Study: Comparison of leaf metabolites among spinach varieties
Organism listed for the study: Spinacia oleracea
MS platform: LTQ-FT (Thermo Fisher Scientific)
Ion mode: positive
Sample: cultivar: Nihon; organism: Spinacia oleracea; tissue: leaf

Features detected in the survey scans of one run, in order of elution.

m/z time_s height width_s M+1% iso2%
579.269 105 9.3e3 21 - -
269.813 105 8.8e3 35 - -
236.180 105 6.3e3 76 - -
379.031 107 4.9e3 18 - -
562.837 109 1.2e4 8 - -
641.269 111 6.8e3 23 - -
359.752 113 1.1e4 52 - -
1219.558 113 9.3e3 27 - -
269.809 115 1.0e4 12 - -
609.239 117 5.9e3 12 - -
188.022 117 5.4e3 15 - -
610.267 118 1.7e4 27 22 -
377.046 118 7.6e3 21 - -
304.636 120 9.9e3 31 - -
405.464 123 5.9e3 10 - -
539.616 126 1.2e4 64 - -
359.753 126 9.2e3 23 - -
380.037 126 8.5e3 66 - -
611.298 126 5.3e3 18 - -
405.460 128 1.4e4 37 - -
310.001 128 4.3e3 13 - -
188.019 130 1.9e4 27 - -
189.018 130 1.3e4 33 - -
540.955 130 8.9e3 27 - -
405.468 130 5.9e3 20 - -
541.616 134 1.3e4 25 - -
394.322 134 8.5e3 19 - -
379.030 134 7.9e3 30 - -
810.464 134 5.4e3 16 - -
1080.552 136 9.3e3 21 - -
540.600 138 1.2e4 44 - -
610.211 145 7.2e3 71 - -
309.998 150 3.6e4 21 - -
188.019 150 2.2e4 19 - -
610.267 150 1.9e4 27 - -
189.018 150 1.7e4 8 - -
189.018 150 1.1e4 14 - -
376.023 150 1.1e4 27 - -
812.420 152 3.5e4 15 - -
405.209 152 2.3e4 39 - -
1495.706 152 2.1e4 8 - -
612.208 152 1.7e4 32 - -
1080.552 152 1.7e4 7 - -
1080.886 152 1.6e4 21 - -
539.626 152 1.6e4 22 - -
305.143 152 1.3e4 40 - -
305.137 152 1.3e4 10 - -
405.214 152 1.1e4 47 - -
812.919 152 8.8e3 94 - -
610.267 157 1.7e4 15 - -
304.637 157 1.1e4 17 - -
641.271 161 9.4e3 59 - -
1125.685 161 8.3e3 29 - -
311.001 165 7.4e3 19 - -
562.838 167 1.1e4 15 - -
311.995 167 1.1e4 40 - -
304.636 169 8.6e3 13 - -
553.249 169 5.2e3 11 - -
117.590 169 5.0e3 29 - -
611.268 169 4.6e3 22 - -
359.750 171 9.4e3 19 - -
309.998 172 3.5e4 20 - -
405.455 172 7.0e3 12 - -
304.649 172 3.3e3 15 - -
304.637 174 1.2e4 15 - -
377.032 174 6.8e3 29 - -
611.299 174 6.6e3 48 - -
561.936 174 5.5e3 17 - -
984.312 177 1.0e4 23 - -
1080.887 177 9.8e3 15 - -
377.046 177 6.7e3 16 - -
188.019 179 1.9e4 31 - -
189.018 179 1.6e4 15 - -
376.023 179 8.8e3 18 - -
751.068 180 1.0e4 69 - -
551.352 180 9.0e3 48 - -
1219.563 180 8.9e3 20 - -
377.034 180 7.4e3 54 - -
378.031 182 2.5e4 20 - -
540.599 182 9.5e3 34 - -
541.616 184 1.3e4 22 - -
547.935 184 1.2e4 13 - -
608.268 184 8.2e3 25 - -
609.243 186 1.1e4 25 - -
189.018 186 1.1e4 20 - -
1139.656 186 8.1e3 55 - -
570.311 186 5.3e3 22 - -
1102.647 186 5.2e3 29 - -
311.994 188 8.6e3 15 - -
309.998 190 3.2e4 10 - -
189.019 190 1.6e4 12 - -
304.637 190 1.4e4 10 - -
359.752 190 8.5e3 15 - -
834.911 190 8.0e3 31 - -
540.934 192 1.1e4 37 - -
269.813 192 8.6e3 52 - -
379.031 192 5.2e3 50 - -
188.019 194 2.0e4 23 - -
1361.762 194 1.1e4 52 - -
579.270 194 6.2e3 15 - -
754.071 194 4.6e3 17 - -
308.001 196 3.8e4 15 - -
415.449 196 1.5e4 7 - -
613.276 196 5.8e3 27 - -
547.935 198 1.1e4 19 - -
811.452 198 4.9e3 9 - -
611.270 198 4.8e3 11 - -
810.299 199 3.6e3 17 - -
309.998 201 3.6e4 33 - -
189.018 201 2.1e4 51 - -
810.466 201 1.3e4 15 71 -
376.023 201 1.1e4 15 - -
609.311 201 9.5e3 52 - -
305.143 201 8.3e3 54 - -
376.050 201 6.6e3 15 - -
570.838 201 3.2e3 18 - -
359.746 204 1.0e4 29 - -
405.218 204 8.2e3 49 - -
405.466 204 5.2e3 42 - -
405.712 204 4.6e3 13 - -
609.232 206 4.3e3 27 - -
415.198 207 2.3e4 35 - -
188.020 207 2.1e4 17 - -
609.243 207 1.1e4 29 - -
540.956 207 1.1e4 20 - -
305.138 207 4.4e3 10 - -
405.214 209 9.2e3 122 - -
378.020 209 7.7e3 39 - -
611.217 209 3.6e3 21 - -
579.271 211 9.9e3 27 - -
1361.766 213 1.3e4 10 - -
751.070 213 1.2e4 27 - -
1080.557 213 9.2e3 30 - -
381.036 214 3.7e4 89 - -
541.283 214 3.3e4 20 - -
610.268 214 2.3e4 19 - -
304.637 214 1.5e4 33 - -
311.995 214 1.2e4 29 - -
562.337 214 1.1e4 16 - -
1219.563 214 8.5e3 15 - -
405.189 214 4.3e3 23 - -
810.818 217 3.4e3 12 - -
1081.222 219 1.0e4 12 - -
405.455 221 3.6e3 14 - -
540.628 222 8.4e3 25 - -
810.315 222 6.2e3 27 - -
394.317 224 9.1e3 14 - -
755.064 226 1.3e4 99 - -
377.036 226 7.2e3 34 - -
236.185 226 7.1e3 27 - -
1123.603 226 6.9e3 24 - -
236.177 228 4.2e3 17 - -
562.336 231 1.8e4 20 - -
359.750 233 1.7e4 22 - -
405.460 233 1.6e4 115 - -
1080.888 233 1.3e4 53 - -
1185.645 233 8.3e3 15 - -
611.270 233 7.0e3 23 - -
570.812 233 4.9e3 39 - -
188.019 234 2.3e4 39 - -
641.271 234 8.7e3 21 - -
811.350 234 7.9e3 72 - -
1139.655 236 1.0e4 22 - -
1361.263 238 1.5e4 54 - -
269.812 238 9.6e3 14 - -
309.998 240 3.5e4 24 - -
1219.563 240 8.4e3 18 - -
117.590 240 8.3e3 18 - -
541.272 240 7.0e3 17 - -
377.032 240 6.4e3 21 - -
541.290 240 5.4e3 27 - -
610.267 242 2.5e4 51 - -
810.348 242 2.2e4 35 82 -
189.019 242 1.5e4 14 - -
376.024 242 1.2e4 49 - -
304.637 245 1.2e4 15 - -
834.410 245 8.5e3 20 - -
811.957 245 7.0e3 20 - -
611.298 245 6.6e3 19 - -
553.248 245 5.5e3 18 - -
188.019 246 2.1e4 14 - -
378.020 246 9.0e3 39 - -
311.995 248 1.0e4 10 - -
188.020 250 2.2e4 33 - -
189.018 250 1.9e4 27 - -
540.620 250 1.3e4 9 - -
117.590 250 1.0e4 9 - -
305.143 250 9.0e3 27 - -
611.270 252 5.8e3 27 - -
405.468 252 5.4e3 16 - -
547.935 258 1.2e4 46 - -
405.218 258 6.4e3 19 - -
553.583 260 3.0e3 15 - -
540.599 263 1.3e4 24 - -
844.460 263 8.8e3 22 - -
611.215 263 5.3e3 21 - -
1101.639 263 4.0e3 9 - -
562.838 265 1.1e4 44 - -
304.637 267 1.0e4 18 - -
394.313 269 1.1e4 21 - -
